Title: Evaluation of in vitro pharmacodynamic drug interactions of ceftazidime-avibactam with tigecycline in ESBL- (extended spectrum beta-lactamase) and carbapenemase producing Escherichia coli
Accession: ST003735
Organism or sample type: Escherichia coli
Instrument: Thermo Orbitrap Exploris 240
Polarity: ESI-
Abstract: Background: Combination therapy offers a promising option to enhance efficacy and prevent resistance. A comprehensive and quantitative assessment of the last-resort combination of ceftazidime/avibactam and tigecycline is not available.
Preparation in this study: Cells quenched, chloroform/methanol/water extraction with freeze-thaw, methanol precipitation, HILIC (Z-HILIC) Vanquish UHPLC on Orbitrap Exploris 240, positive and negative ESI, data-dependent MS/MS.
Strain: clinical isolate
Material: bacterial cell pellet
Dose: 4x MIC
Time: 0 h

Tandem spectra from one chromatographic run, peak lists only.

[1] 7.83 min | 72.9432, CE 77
质荷比,相对强度
44.6603,100
49.8326,74
64.4921,82
66.2675,72
67.1193,74

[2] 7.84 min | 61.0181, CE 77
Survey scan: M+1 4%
质荷比,相对强度
50.4043,4
61.0182,100

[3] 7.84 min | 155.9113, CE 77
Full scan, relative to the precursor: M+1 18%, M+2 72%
质荷比,相对强度
61.2073,6
61.9885,100
117.8098,7
137.0912,7
155.9121,25

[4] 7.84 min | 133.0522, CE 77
质荷比,相对强度
85.0774,3
133.0523,100

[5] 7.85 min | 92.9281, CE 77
质荷比,相对强度
46.8118,6
49.3730,6
58.1007,7
92.9282,100

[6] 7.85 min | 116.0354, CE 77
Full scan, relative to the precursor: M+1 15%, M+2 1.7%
质荷比,相对强度
41.9986,100
72.0456,76
73.0297,22
74.0251,22
98.0247,85
99.0093,12
100.1045,10
116.0350,59

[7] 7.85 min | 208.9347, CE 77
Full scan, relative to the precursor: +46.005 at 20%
质荷比,相对强度
51.6639,72
63.8519,77
83.2461,100

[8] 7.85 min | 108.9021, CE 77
质荷比,相对强度
40.6805,77
43.2423,74
46.3767,69
51.5239,86
53.4820,78
60.9107,81
63.0445,78
69.5851,77
93.1857,78
105.4082,85
108.9024,100

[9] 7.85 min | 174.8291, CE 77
质荷比,相对强度
57.6734,21
105.8409,17
138.2188,23
145.9930,21
174.8280,100

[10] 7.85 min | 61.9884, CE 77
质荷比,相对强度
45.9935,7
61.9884,100

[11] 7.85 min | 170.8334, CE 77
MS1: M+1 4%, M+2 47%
质荷比,相对强度
60.4168,5
63.5300,6
96.3622,5
109.8745,5
121.5130,5
130.2308,5
136.9768,5
170.8336,100

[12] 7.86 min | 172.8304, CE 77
质荷比,相对强度
76.9703,23
111.0817,59
114.9798,9
154.9473,64
172.8307,100
